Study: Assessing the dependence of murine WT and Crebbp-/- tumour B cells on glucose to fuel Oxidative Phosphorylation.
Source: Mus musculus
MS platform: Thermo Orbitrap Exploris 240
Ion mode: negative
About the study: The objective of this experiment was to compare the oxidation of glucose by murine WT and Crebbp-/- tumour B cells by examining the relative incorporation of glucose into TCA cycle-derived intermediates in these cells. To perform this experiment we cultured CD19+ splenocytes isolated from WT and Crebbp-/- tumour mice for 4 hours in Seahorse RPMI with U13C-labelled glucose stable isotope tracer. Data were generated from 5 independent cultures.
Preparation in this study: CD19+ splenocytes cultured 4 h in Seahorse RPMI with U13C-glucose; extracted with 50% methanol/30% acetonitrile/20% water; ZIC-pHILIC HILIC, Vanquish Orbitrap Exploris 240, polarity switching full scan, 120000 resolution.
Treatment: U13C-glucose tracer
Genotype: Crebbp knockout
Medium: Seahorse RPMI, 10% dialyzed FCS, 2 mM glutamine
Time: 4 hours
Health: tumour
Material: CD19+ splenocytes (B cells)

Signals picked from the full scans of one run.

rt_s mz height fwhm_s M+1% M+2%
81 752.561 7.9e5 22 - -
82 820.571 4.5e6 20 53 16
82 202.079 3.6e6 21 18 -
82 843.559 1.3e6 18 - -
82 794.555 1.1e6 20 - -
82 742.540 9.1e5 22 43 15
82 239.060 8.7e5 11 - -
83 255.233 2.4e8 16 17 1
83 283.264 1.6e8 16 19 2
83 792.539 1.9e6 18 - -
83 357.301 1.3e6 16 25 -
83 269.249 1.3e6 18 - -
83 347.280 1.2e6 16 18 12
84 227.202 2.8e6 16 19 -
84 163.062 1.8e6 18 - -
84 413.197 1.4e6 14 29 -
84 393.278 1.2e6 14 24 35
84 713.574 8.2e5 16 55 15
85 695.564 1.6e6 15 44 12
85 255.242 1.5e6 16 17 -
85 157.123 1.5e6 14 - -
85 806.592 9.6e5 20 52 -
86 255.240 1.1e6 17 24 -
86 667.532 8.8e5 14 40 -
86 723.595 8.5e5 14 50 18
87 165.041 1.4e6 6 - -
87 763.561 8.7e5 17 - -
88 163.062 1.7e6 16 - -
88 205.160 9.5e5 16 16 -
88 94.981 8.9e5 12 - -
90 584.357 8.4e6 10 30 6
91 556.326 1.0e7 9 27 6
92 171.103 1.1e6 6 12 -
92 94.981 8.9e5 6 - -
94 237.124 2.4e6 8 14 -
95 183.082 1.0e8 6 10 1
95 182.076 4.2e6 5 - -
95 139.093 1.6e6 5 10 -
95 367.172 8.7e5 3 21 -
96 310.130 1.1e6 6 20 -
98 80.965 1.3e6 22 - -
98 218.103 8.0e5 7 - -
99 169.098 2.2e6 10 10 -
100 166.054 8.5e6 10 - -
100 94.981 1.0e6 7 - -
104 166.054 8.6e6 9 - -
107 94.981 1.2e6 7 - -
112 75.009 2.9e7 3 - -
113 75.009 3.6e7 6 - -
114 183.082 1.7e7 5 - -
116 75.009 4.0e7 3 - -
116 91.022 1.3e6 26 - -
116 135.093 1.3e6 6 - -
117 75.009 4.6e7 3 - -
117 186.104 8.3e5 8 - -
118 75.009 4.8e7 4 - -
119 166.054 6.5e6 18 - -
120 163.062 1.6e6 13 - -
121 75.009 5.3e7 5 - -
123 75.009 5.2e7 4 - -
125 75.009 5.5e7 3 3 -
127 75.009 5.5e7 6 3 -
128 163.062 1.6e6 6 - -
128 157.123 9.9e5 23 - -
130 94.981 1.1e6 6 - -
130 186.104 1.1e6 17 - -
133 135.093 2.6e6 17 9 -
134 75.009 5.1e7 9 - -
135 81.046 3.5e6 17 - -
135 98.949 1.2e6 6 - -
136 163.062 1.7e6 12 - -
136 157.123 1.5e6 10 - -
137 186.104 1.3e6 9 - -
139 75.009 4.1e7 9 0 -
139 76.012 1.1e6 8 - -
140 135.093 4.0e6 6 - -
141 81.046 5.0e6 5 - -
143 81.046 6.6e6 6 - -
144 176.010 1.4e6 10 7 -
145 157.123 2.5e6 9 11 -
146 166.054 6.2e6 12 - -
146 135.093 4.9e6 7 9 -
146 186.104 1.9e6 9 - -
146 149.108 1.7e6 23 11 -
147 94.981 1.3e6 27 - -
148 81.046 6.5e6 14 5 -
149 166.054 7.9e6 3 - -
149 200.119 1.3e6 17 - -
153 166.054 9.6e6 9 6 5
153 763.561 1.3e6 10 47 12
154 200.119 1.6e6 6 14 -
154 171.012 1.1e6 5 - -
155 186.104 2.7e6 11 12 -
155 129.019 8.3e5 14 - -
156 584.357 1.3e7 4 29 6
156 237.124 6.1e6 6 14 1
156 480.310 1.4e6 4 23 -
156 238.108 1.0e6 19 13 -
156 110.025 8.9e5 3 - -
156 570.341 8.0e5 4 44 -
157 182.076 1.5e7 4 - -
157 556.326 1.3e7 4 26 5
157 121.030 6.7e6 4 - -
157 202.079 4.2e6 5 16 -
157 115.076 2.3e6 4 - -
157 101.061 2.3e6 3 - -
157 157.123 2.2e6 13 - -
157 171.066 1.9e6 5 - -
157 157.051 1.2e6 3 - -
157 258.036 1.1e6 4 - -
157 157.087 1.0e6 4 - -
157 409.236 9.2e5 4 - -
157 226.108 9.0e5 3 - -
157 209.045 8.2e5 3 - -
157 452.278 8.1e5 4 28 -
158 183.082 3.6e8 3 0 -
158 482.254 5.1e6 4 44 -
158 85.030 1.9e6 4 5 -
158 481.750 1.3e6 4 - -
158 468.239 1.1e6 4 39 -
158 481.247 9.2e5 4 - -
159 75.009 6.4e6 6 - -
159 163.062 1.6e6 8 - -
164 75.009 1.3e6 13 - -
169 166.054 7.5e6 10 - -
169 94.981 1.3e6 12 - -
172 135.093 1.7e6 5 - -
173 94.981 1.5e6 5 - -
175 81.046 2.1e6 12 - -
177 178.051 2.4e6 11 10 4
177 135.093 1.7e6 12 - -
177 157.123 8.9e5 15 - -
178 80.965 8.4e5 53 - -
179 218.103 8.8e5 11 10 -
181 186.104 8.5e5 13 - -
182 80.965 8.4e5 10 - -
185 81.046 2.1e6 8 - -
186 166.054 7.6e6 15 - -
186 94.981 1.6e6 12 - -
188 166.018 2.4e6 6 - -
189 81.046 2.1e6 4 - -
193 186.104 8.7e5 18 - -
194 81.046 2.1e6 7 - -
195 135.093 1.8e6 12 - -
196 166.054 7.6e6 8 - -
197 94.981 1.8e6 11 - -
197 92.035 8.7e5 6 - -
198 81.046 2.1e6 6 - -
199 80.965 8.5e5 35 - -
201 166.054 7.5e6 7 - -
202 81.046 2.1e6 7 - -
204 92.035 2.0e6 7 - -
204 94.981 2.0e6 7 - -
204 135.093 1.8e6 7 - -
205 89.024 1.2e6 8 - -
207 157.123 8.9e5 11 - -
208 92.034 2.7e6 4 - -
208 81.046 2.0e6 4 - -
210 89.024 1.5e6 8 10 10
214 166.054 7.6e6 7 - -
215 157.123 8.8e5 8 - -
216 94.981 2.1e6 13 - -
219 81.046 2.0e6 4 - -
221 186.104 8.4e5 6 - -
222 157.123 8.8e5 6 - -
224 81.046 2.1e6 7 - -
225 157.123 8.9e5 5 - -
229 81.046 2.0e6 4 - -
230 94.981 2.1e6 5 - -
231 166.054 7.2e6 8 - -
231 237.091 1.1e6 8 - -
239 166.054 7.4e6 8 - -
240 94.981 2.3e6 9 - -
241 81.046 2.1e6 15 - -
243 237.091 4.3e6 16 9 4
244 166.054 7.1e6 7 - -
244 135.093 1.8e6 29 - -
244 186.104 8.6e5 23 - -
245 128.035 2.1e6 10 - -
245 80.965 8.7e5 21 - -
249 128.035 3.7e6 7 - -
250 166.054 7.3e6 6 - -
250 94.981 2.4e6 12 - -
252 128.035 3.4e6 6 8 3
252 135.093 1.7e6 7 - -
254 81.046 2.1e6 15 - -
255 135.093 1.8e6 9 - -
256 80.965 8.4e5 13 - -
258 130.087 9.3e5 8 7 -
259 163.062 1.4e6 38 - -
260 166.054 7.3e6 9 - -
260 186.104 8.5e5 15 - -
262 94.981 2.5e6 9 - -
262 80.965 8.1e5 4 - -
264 166.054 7.6e6 12 - -
264 186.104 8.9e5 22 - -
265 94.981 2.6e6 7 - -
265 169.098 7.8e5 4 - -
267 94.981 2.6e6 4 - -
272 94.981 2.6e6 7 - -
